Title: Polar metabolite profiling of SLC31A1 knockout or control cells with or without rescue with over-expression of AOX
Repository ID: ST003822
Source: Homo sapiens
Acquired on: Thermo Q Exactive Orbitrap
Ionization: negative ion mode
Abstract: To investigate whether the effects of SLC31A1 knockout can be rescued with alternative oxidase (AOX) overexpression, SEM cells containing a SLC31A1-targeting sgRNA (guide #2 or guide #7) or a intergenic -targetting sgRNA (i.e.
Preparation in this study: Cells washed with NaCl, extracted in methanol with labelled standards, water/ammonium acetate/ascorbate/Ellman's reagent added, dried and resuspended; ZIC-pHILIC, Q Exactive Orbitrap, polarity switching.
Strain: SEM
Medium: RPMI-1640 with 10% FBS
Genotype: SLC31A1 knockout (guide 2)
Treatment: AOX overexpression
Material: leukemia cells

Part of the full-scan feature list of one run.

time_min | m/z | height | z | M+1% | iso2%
9.10 | 390.038 | 2.5e5 | - | - | -
9.10 | 469.083 | 2.2e5 | - | - | -
9.10 | 397.111 | 1.9e5 | - | - | -
9.10 | 506.085 | 1.9e5 | - | - | -
9.10 | 275.013 | 1.6e5 | - | - | -
9.10 | 417.067 | 1.5e5 | - | - | -
9.10 | 432.977 | 1.4e5 | - | - | -
9.10 | 355.051 | 1.4e5 | - | - | -
9.10 | 262.018 | 1.3e5 | - | - | -
9.10 | 383.065 | 1.2e5 | - | - | -
9.12 | 441.089 | 3.3e5 | - | - | -
9.12 | 461.075 | 1.2e6 | - | - | -
9.12 | 182.010 | 1.1e6 | - | - | -
9.12 | 379.089 | 8.2e5 | - | - | -
9.12 | 188.056 | 7.4e5 | - | - | -
9.12 | 219.051 | 5.4e5 | - | - | -
9.12 | 98.967 | 3.4e5 | - | - | -
9.12 | 337.078 | 2.8e5 | - | - | -
9.12 | 291.072 | 2.7e5 | - | - | -
9.12 | 255.062 | 2.5e5 | - | - | -
9.12 | 322.050 | 2.5e5 | - | - | -
9.12 | 223.046 | 2.4e5 | - | - | -
9.12 | 353.009 | 2.0e5 | - | - | -
9.12 | 330.047 | 1.9e5 | - | - | -
9.12 | 433.062 | 1.9e5 | - | - | -
9.12 | 313.078 | 1.5e5 | - | - | -
9.12 | 340.963 | 1.4e5 | - | - | -
9.12 | 407.064 | 1.4e5 | - | - | -
9.12 | 296.071 | 1.3e5 | - | - | -
9.15 | 197.007 | 5.2e5 | - | - | -
9.15 | 88.012 | 3.6e5 | - | - | -
9.15 | 174.779 | 3.2e5 | - | - | -
9.15 | 130.015 | 2.4e5 | - | - | -
9.15 | 231.062 | 2.2e5 | - | - | -
9.15 | 442.093 | 1.8e5 | - | - | -
9.15 | 463.110 | 1.5e5 | - | - | -
9.15 | 227.202 | 1.3e5 | - | - | -
9.15 | 288.045 | 1.0e5 | - | - | -
9.17 | 292.068 | 7.4e5 | - | - | -
9.17 | 175.044 | 7.3e5 | - | - | -
9.17 | 121.030 | 7.0e5 | - | - | -
9.17 | 293.052 | 5.8e5 | - | - | -
9.17 | 231.051 | 3.2e5 | - | - | -
9.17 | 369.057 | 2.4e5 | - | - | -
9.17 | 395.064 | 2.2e5 | - | - | -
9.17 | 233.031 | 1.8e5 | - | - | -
9.17 | 468.099 | 1.8e5 | - | - | -
9.17 | 262.057 | 1.7e5 | - | - | -
9.17 | 241.036 | 1.7e5 | - | - | -
9.17 | 365.055 | 1.4e5 | - | - | -
9.17 | 253.057 | 1.4e5 | - | - | -
9.17 | 279.072 | 1.3e5 | - | - | -
9.17 | 408.060 | 1.2e5 | - | - | -
9.17 | 406.070 | 9.6e4 | - | - | -
9.20 | 71.014 | 1.2e6 | - | - | -
9.20 | 393.049 | 9.7e5 | 1 | 14 | -
9.20 | 213.982 | 5.0e5 | - | - | -
9.20 | 221.031 | 4.9e5 | - | - | -
9.20 | 287.041 | 4.8e5 | - | - | -
9.20 | 88.004 | 4.8e5 | - | - | -
9.20 | 425.094 | 4.7e5 | 1 | 26 | -
9.20 | 178.992 | 3.2e5 | - | - | -
9.20 | 122.025 | 2.9e5 | - | - | -
9.20 | 392.053 | 2.8e5 | - | - | -
9.20 | 141.019 | 2.7e5 | - | - | -
9.20 | 266.060 | 2.1e5 | - | - | -
9.20 | 451.073 | 2.1e5 | - | - | -
9.20 | 337.090 | 1.9e5 | - | - | -
9.20 | 309.083 | 1.5e5 | - | - | -
9.20 | 682.133 | 1.5e5 | 1 | 69 | -
9.20 | 409.010 | 1.2e5 | - | - | -
9.20 | 402.050 | 1.1e5 | - | - | -
9.20 | 607.098 | 1.0e5 | - | - | -
9.20 | 382.966 | 9.6e4 | - | - | -
9.20 | 347.025 | 8.9e4 | - | - | -
9.22 | 462.078 | 2.7e5 | 1 | 18 | -
9.22 | 368.056 | 9.2e5 | - | - | -
9.22 | 175.051 | 6.9e5 | - | - | -
9.22 | 302.052 | 4.7e5 | - | - | -
9.22 | 347.043 | 4.3e5 | - | - | -
9.22 | 331.031 | 3.6e5 | 1 | 6 | -
9.22 | 259.046 | 3.3e5 | - | - | -
9.22 | 460.079 | 3.3e5 | - | - | -
9.22 | 125.024 | 3.2e5 | - | - | -
9.22 | 248.050 | 2.6e5 | - | - | -
9.22 | 505.064 | 2.2e5 | - | - | -
9.22 | 247.094 | 1.9e5 | - | - | -
9.22 | 360.026 | 1.7e5 | - | - | -
9.22 | 467.103 | 1.7e5 | - | - | -
9.22 | 497.078 | 1.3e5 | - | - | -
9.22 | 575.109 | 1.3e5 | - | - | -
9.22 | 362.110 | 1.3e5 | - | - | -
9.22 | 221.067 | 1.2e5 | - | - | -
9.22 | 243.015 | 1.2e5 | - | - | -
9.22 | 408.115 | 1.2e5 | - | - | -
9.22 | 459.060 | 1.2e5 | - | - | -
9.22 | 241.218 | 1.1e5 | - | - | -
9.22 | 555.123 | 1.0e5 | - | - | -
9.22 | 537.110 | 1.0e5 | - | - | -
9.22 | 519.100 | 1.0e5 | - | - | -
9.22 | 493.064 | 9.9e4 | - | - | -
9.22 | 609.117 | 9.0e4 | - | - | -
9.25 | 254.991 | 1.2e6 | - | - | -
9.25 | 187.025 | 3.7e5 | - | - | -
9.25 | 265.020 | 3.1e5 | - | - | -
9.25 | 361.078 | 1.9e5 | - | - | -
9.25 | 175.966 | 1.8e5 | - | - | -
9.25 | 273.073 | 1.7e5 | - | - | -
9.25 | 137.036 | 1.6e5 | - | - | -
9.25 | 315.013 | 1.5e5 | - | - | -
9.25 | 389.035 | 1.5e5 | - | - | -
9.25 | 227.961 | 1.4e5 | - | - | -
9.25 | 410.028 | 1.3e5 | - | - | -
9.25 | 293.071 | 1.2e5 | - | - | -
9.25 | 277.145 | 1.0e5 | - | - | -
9.25 | 521.060 | 1.0e5 | - | - | -
9.25 | 562.110 | 8.9e4 | - | - | -
9.25 | 257.031 | 8.8e4 | - | - | -
9.25 | 457.087 | 7.8e4 | - | - | -
9.27 | 337.042 | 5.4e5 | 1 | 19 | -
9.27 | 405.068 | 3.4e5 | - | - | -
9.27 | 246.023 | 1.8e5 | - | - | -
9.27 | 133.014 | 1.8e5 | - | - | -
9.27 | 285.025 | 1.3e5 | - | - | -
9.27 | 248.078 | 1.3e5 | - | - | -
9.27 | 380.093 | 1.3e5 | - | - | -
9.27 | 296.071 | 1.1e5 | - | - | -
9.27 | 227.021 | 1.0e5 | - | - | -
9.27 | 496.093 | 9.7e4 | - | - | -
9.30 | 175.038 | 8.2e5 | - | - | -
9.30 | 334.076 | 5.7e5 | - | - | -
9.30 | 361.022 | 4.9e5 | - | - | -
9.30 | 251.041 | 4.3e5 | - | - | -
9.30 | 321.083 | 2.5e5 | - | - | -
9.30 | 233.030 | 2.1e5 | - | - | -
9.30 | 427.074 | 1.5e5 | - | - | -
9.30 | 166.044 | 1.4e5 | - | - | -
9.30 | 229.959 | 1.3e5 | - | - | -
9.30 | 226.036 | 1.2e5 | - | - | -
9.30 | 288.084 | 1.0e5 | - | - | -
9.30 | 362.049 | 8.3e4 | - | - | -
9.32 | 175.090 | 4.3e5 | - | - | -
9.32 | 177.004 | 2.5e5 | - | - | -
9.32 | 279.061 | 2.2e5 | - | - | -
9.32 | 96.977 | 2.1e5 | - | - | -
9.32 | 515.089 | 1.6e5 | - | - | -
9.32 | 291.072 | 1.5e5 | - | - | -
9.32 | 142.015 | 1.4e5 | - | - | -
9.32 | 390.997 | 9.7e4 | - | - | -
9.32 | 230.067 | 9.6e4 | - | - | -
9.32 | 294.056 | 8.8e4 | - | - | -
9.32 | 423.115 | 8.4e4 | - | - | -
9.32 | 567.121 | 7.5e4 | - | - | -
9.34 | 74.025 | 6.2e5 | - | - | -
9.34 | 153.019 | 3.1e5 | - | - | -
9.34 | 363.058 | 2.9e5 | 1 | 32 | -
9.34 | 229.036 | 2.7e5 | - | - | -
9.34 | 451.090 | 2.3e5 | - | - | -
9.34 | 349.042 | 2.1e5 | - | - | -
9.34 | 345.083 | 1.8e5 | - | - | -
9.34 | 317.033 | 1.8e5 | - | - | -
9.34 | 163.052 | 1.7e5 | - | - | -
9.34 | 208.986 | 1.7e5 | - | - | -
9.34 | 367.089 | 1.6e5 | - | - | -
9.34 | 108.042 | 1.4e5 | - | - | -
9.34 | 183.971 | 1.3e5 | - | - | -
9.34 | 111.020 | 1.2e5 | - | - | -
9.34 | 333.083 | 1.0e5 | - | - | -
9.34 | 280.983 | 1.0e5 | - | - | -
9.34 | 579.103 | 1.0e5 | - | - | -
9.34 | 278.003 | 9.9e4 | - | - | -
9.34 | 394.070 | 8.6e4 | - | - | -
9.34 | 362.026 | 8.6e4 | - | - | -
9.34 | 292.087 | 8.4e4 | - | - | -
9.34 | 403.091 | 8.0e4 | - | - | -
9.36 | 344.062 | 2.1e5 | - | - | -
9.36 | 523.074 | 1.5e5 | 1 | 18 | -
9.37 | 426.956 | 1.2e6 | 1 | 17 | 8
9.37 | 152.060 | 9.9e5 | - | - | -
9.37 | 104.035 | 3.7e5 | - | - | -
9.37 | 381.982 | 3.0e5 | 1 | 33 | -
9.37 | 278.999 | 2.7e5 | - | - | -
9.37 | 319.049 | 2.4e5 | - | - | -
9.37 | 116.035 | 2.3e5 | - | - | -
9.37 | 273.025 | 2.1e5 | - | - | -
9.37 | 481.084 | 2.0e5 | - | - | -
9.37 | 151.051 | 1.7e5 | - | - | -
9.37 | 289.056 | 1.7e5 | - | - | -
9.37 | 136.994 | 1.5e5 | - | - | -
9.37 | 232.046 | 1.3e5 | - | - | -
9.37 | 521.116 | 1.1e5 | - | - | -
9.37 | 130.999 | 1.0e5 | - | - | -
9.37 | 450.092 | 9.8e4 | - | - | -
9.37 | 273.007 | 9.3e4 | - | - | -
9.37 | 536.030 | 8.3e4 | - | - | -
9.39 | 102.056 | 9.1e5 | - | - | -
9.39 | 71.014 | 6.8e5 | - | - | -
9.39 | 489.069 | 3.4e5 | - | - | -
9.39 | 203.020 | 2.8e5 | - | - | -
9.39 | 168.028 | 2.7e5 | - | - | -
9.39 | 377.073 | 2.7e5 | - | - | -
9.39 | 227.961 | 2.2e5 | - | - | -
9.39 | 147.043 | 2.2e5 | - | - | -
9.39 | 397.098 | 1.1e5 | - | - | -
9.39 | 465.091 | 9.6e4 | - | - | -
9.39 | 408.086 | 9.1e4 | - | - | -
9.39 | 237.062 | 8.8e4 | - | - | -
9.39 | 84.009 | 8.6e4 | - | - | -
9.42 | 175.039 | 5.5e5 | - | - | -
9.42 | 218.031 | 5.3e5 | - | - | -
9.42 | 390.081 | 2.4e5 | - | - | -
9.42 | 183.030 | 2.3e5 | - | - | -
9.42 | 193.008 | 2.1e5 | - | - | -
9.42 | 123.056 | 1.7e5 | - | - | -
9.42 | 535.027 | 1.6e5 | - | - | -
9.42 | 116.983 | 1.4e5 | - | - | -
9.42 | 279.072 | 1.4e5 | - | - | -
9.42 | 322.078 | 1.4e5 | - | - | -
9.42 | 338.073 | 1.3e5 | - | - | -
9.42 | 350.073 | 1.1e5 | - | - | -
9.42 | 243.051 | 9.3e4 | - | - | -
9.44 | 433.085 | 8.8e4 | - | - | -
9.44 | 214.049 | 1.1e6 | - | - | -
9.44 | 76.970 | 4.8e5 | - | - | -
9.44 | 130.051 | 3.3e5 | - | - | -
9.44 | 102.020 | 1.6e5 | - | - | -
9.44 | 161.036 | 1.5e5 | - | - | -
9.44 | 88.040 | 1.4e5 | - | - | -
9.44 | 365.074 | 1.1e5 | - | - | -
9.44 | 366.971 | 9.7e4 | - | - | -
9.44 | 402.105 | 9.0e4 | - | - | -
9.47 | 534.123 | 8.1e5 | 1 | 23 | -
9.47 | 78.959 | 4.5e5 | - | - | -
9.47 | 135.986 | 1.3e5 | - | - | -
9.47 | 242.176 | 8.1e4 | - | - | -
9.49 | 427.110 | 8.7e4 | - | - | -
9.49 | 505.144 | 7.8e4 | - | - | -
9.49 | 175.085 | 6.5e5 | - | - | -
9.49 | 257.982 | 3.6e5 | - | - | -
9.49 | 205.036 | 3.5e5 | - | - | -
9.49 | 358.092 | 3.0e5 | 1 | 8 | 5
9.49 | 154.028 | 2.6e5 | - | - | -
9.49 | 401.017 | 2.4e5 | 1 | 12 | -
9.49 | 245.063 | 2.3e5 | - | - | -
9.49 | 114.020 | 2.1e5 | - | - | -
9.49 | 183.971 | 1.6e5 | - | - | -
9.49 | 167.035 | 1.6e5 | - | - | -
9.49 | 227.202 | 1.3e5 | - | - | -
9.49 | 152.035 | 9.2e4 | - | - | -
9.52 | 168.043 | 1.3e6 | - | - | -
9.52 | 78.959 | 8.4e5 | - | - | -
9.52 | 550.118 | 7.5e5 | 1 | 21 | -
9.52 | 122.985 | 4.7e5 | - | - | -
9.52 | 386.066 | 4.6e5 | - | - | -
9.52 | 218.036 | 3.4e5 | - | - | -
9.52 | 152.012 | 2.9e5 | - | - | -
9.52 | 201.041 | 2.7e5 | - | - | -
9.52 | 329.113 | 2.2e5 | - | - | -
9.52 | 225.065 | 1.9e5 | - | - | -
9.52 | 280.036 | 1.8e5 | - | - | -
9.52 | 228.064 | 1.7e5 | - | - | -
9.52 | 156.001 | 1.3e5 | - | - | -
9.52 | 121.041 | 1.2e5 | - | - | -
9.52 | 568.130 | 1.2e5 | - | - | -
9.52 | 166.044 | 1.0e5 | - | - | -
9.52 | 150.002 | 9.1e4 | - | - | -
9.52 | 361.042 | 8.3e4 | - | - | -
9.52 | 223.046 | 7.8e4 | - | - | -
9.54 | 283.068 | 1.7e5 | - | - | -
9.54 | 686.126 | 6.4e5 | - | - | -
9.54 | 242.080 | 3.0e5 | - | - | -
9.54 | 95.962 | 2.6e5 | - | - | -
9.54 | 96.009 | 1.7e5 | - | - | -
9.54 | 733.187 | 1.2e5 | - | - | -
9.54 | 246.063 | 1.1e5 | - | - | -
9.54 | 255.015 | 9.2e4 | - | - | -
9.54 | 226.084 | 7.7e4 | - | - | -
9.56 | 374.086 | 5.9e5 | 1 | 14 | -
9.57 | 132.030 | 8.2e5 | - | - | -
9.57 | 137.041 | 7.2e5 | - | - | -
9.57 | 220.033 | 1.1e5 | - | - | -
9.57 | 112.004 | 8.5e4 | - | - | -
9.57 | 275.014 | 8.4e4 | - | - | -
9.59 | 307.065 | 7.8e5 | - | - | -
9.59 | 155.993 | 1.5e6 | - | - | -
9.59 | 72.993 | 2.6e5 | - | - | -
9.59 | 566.115 | 2.1e5 | 1 | 44 | -
9.59 | 432.081 | 2.1e5 | - | - | -
9.59 | 154.003 | 2.1e5 | - | - | -
9.59 | 197.977 | 1.9e5 | - | - | -
9.59 | 118.051 | 1.8e5 | - | - | -
9.59 | 687.129 | 1.7e5 | - | - | -
9.59 | 115.076 | 1.5e5 | - | - | -
9.59 | 159.030 | 1.5e5 | - | - | -
9.59 | 381.105 | 1.4e5 | - | - | -
9.59 | 179.046 | 1.2e5 | - | - | -
9.59 | 197.057 | 1.2e5 | - | - | -
9.62 | 319.031 | 1.4e6 | 1 | 11 | -
9.62 | 175.017 | 8.4e5 | - | - | -
9.62 | 335.043 | 5.3e5 | 1 | 11 | -
9.62 | 350.976 | 4.7e5 | - | - | -
9.62 | 259.985 | 4.5e5 | - | - | -
9.62 | 393.068 | 3.8e5 | - | - | -
9.62 | 319.079 | 3.6e5 | 1 | 19 | -
9.62 | 477.070 | 3.2e5 | - | - | -
9.62 | 247.094 | 2.9e5 | - | - | -
9.62 | 495.080 | 2.5e5 | - | - | -
9.62 | 476.071 | 2.3e5 | - | - | -
9.62 | 352.060 | 2.0e5 | - | - | -
9.62 | 118.999 | 1.9e5 | - | - | -
9.62 | 193.062 | 1.6e5 | - | - | -
9.62 | 260.993 | 1.3e5 | - | - | -
9.62 | 405.029 | 1.3e5 | - | - | -
9.62 | 213.002 | 1.3e5 | - | - | -
9.62 | 199.171 | 1.2e5 | - | - | -
9.62 | 369.068 | 1.2e5 | - | - | -
9.62 | 334.047 | 1.2e5 | - | - | -
9.62 | 457.056 | 1.1e5 | - | - | -
9.62 | 689.129 | 1.1e5 | - | - | -
9.62 | 153.946 | 1.0e5 | - | - | -
9.62 | 317.052 | 9.6e4 | - | - | -
9.62 | 308.069 | 9.0e4 | - | - | -
9.62 | 260.071 | 8.5e4 | - | - | -
9.62 | 196.062 | 8.3e4 | - | - | -
9.62 | 394.052 | 7.6e4 | - | - | -
9.64 | 433.082 | 1.9e5 | - | - | -
9.64 | 291.084 | 6.9e5 | 1 | 14 | -
9.64 | 249.062 | 6.5e5 | 1 | 10 | -
9.64 | 127.999 | 2.5e5 | - | - | -
9.64 | 136.040 | 2.5e5 | - | - | -
9.64 | 331.049 | 2.2e5 | - | - | -
9.64 | 189.041 | 2.0e5 | - | - | -
9.64 | 207.051 | 1.8e5 | - | - | -
9.64 | 149.046 | 1.4e5 | - | - | -
9.64 | 155.035 | 1.4e5 | - | - | -
9.64 | 246.023 | 1.3e5 | - | - | -
9.64 | 469.085 | 1.3e5 | - | - | -
9.64 | 525.037 | 1.2e5 | - | - | -
9.64 | 439.111 | 1.1e5 | - | - | -
9.64 | 229.959 | 1.1e5 | - | - | -
9.64 | 257.030 | 1.1e5 | - | - | -
9.64 | 300.050 | 1.1e5 | - | - | -
9.64 | 84.009 | 9.2e4 | - | - | -
9.66 | 475.067 | 7.0e5 | - | - | -
9.66 | 267.072 | 6.8e5 | - | - | -
9.66 | 353.073 | 2.1e5 | - | - | -
9.67 | 431.077 | 8.8e5 | - | - | -
9.67 | 337.078 | 2.1e5 | - | - | -
9.67 | 318.047 | 1.2e5 | - | - | -
9.67 | 256.237 | 1.2e5 | - | - | -
9.67 | 102.020 | 1.1e5 | - | - | -
9.67 | 129.031 | 9.8e4 | - | - | -
9.67 | 120.999 | 9.2e4 | - | - | -
9.67 | 154.047 | 9.1e4 | - | - | -
9.67 | 297.083 | 8.7e4 | - | - | -
9.67 | 465.069 | 7.6e4 | - | - | -
9.68 | 487.095 | 1.9e5 | - | - | -
9.68 | 675.074 | 1.4e5 | 1 | 44 | 19
9.68 | 387.067 | 1.1e5 | - | - | -
9.68 | 546.100 | 8.4e4 | 1 | 41 | -
9.69 | 193.036 | 1.2e6 | - | - | -
9.69 | 274.057 | 3.6e5 | - | - | -
9.69 | 395.084 | 3.3e5 | 1 | 16 | -
9.69 | 347.040 | 3.3e5 | - | - | -
9.69 | 251.024 | 3.1e5 | - | - | -
9.69 | 189.052 | 3.0e5 | - | - | -
9.69 | 276.045 | 2.0e5 | - | - | -
9.69 | 93.035 | 1.9e5 | - | - | -
9.69 | 529.085 | 1.4e5 | - | - | -
9.69 | 354.074 | 1.4e5 | - | - | -
9.69 | 118.030 | 1.3e5 | - | - | -
9.69 | 343.021 | 1.2e5 | - | - | -
9.69 | 413.066 | 1.2e5 | - | - | -
9.69 | 115.040 | 9.7e4 | - | - | -
9.69 | 154.994 | 9.4e4 | - | - | -
9.69 | 129.056 | 9.3e4 | - | - | -
9.69 | 364.070 | 8.5e4 | - | - | -
9.72 | 301.069 | 2.1e5 | - | - | -
9.73 | 363.034 | 9.8e5 | 1 | 12 | -
9.74 | 117.019 | 1.5e6 | - | - | -
9.74 | 219.051 | 7.7e5 | - | - | -
9.74 | 119.035 | 5.8e5 | - | - | -
9.74 | 221.030 | 3.1e5 | - | - | -
9.74 | 98.025 | 2.8e5 | - | - | -
9.74 | 336.105 | 1.7e5 | - | - | -
9.74 | 229.012 | 1.7e5 | - | - | -
9.74 | 411.079 | 1.0e5 | - | - | -
9.74 | 145.051 | 9.7e4 | - | - | -
9.74 | 429.089 | 9.3e4 | - | - | -
9.74 | 88.040 | 8.7e4 | - | - | -
9.76 | 381.046 | 6.8e5 | 1 | 17 | -
9.76 | 193.024 | 4.4e5 | - | - | -
9.76 | 359.063 | 4.4e5 | 1 | 16 | -
9.76 | 217.036 | 3.7e5 | - | - | -
9.76 | 166.044 | 1.6e5 | - | - | -
9.76 | 397.101 | 9.2e4 | - | - | -
9.76 | 309.095 | 8.2e4 | - | - | -
9.76 | 510.076 | 8.1e4 | - | - | -
9.76 | 125.995 | 7.9e4 | - | - | -
9.78 | 584.125 | 1.6e5 | - | - | -
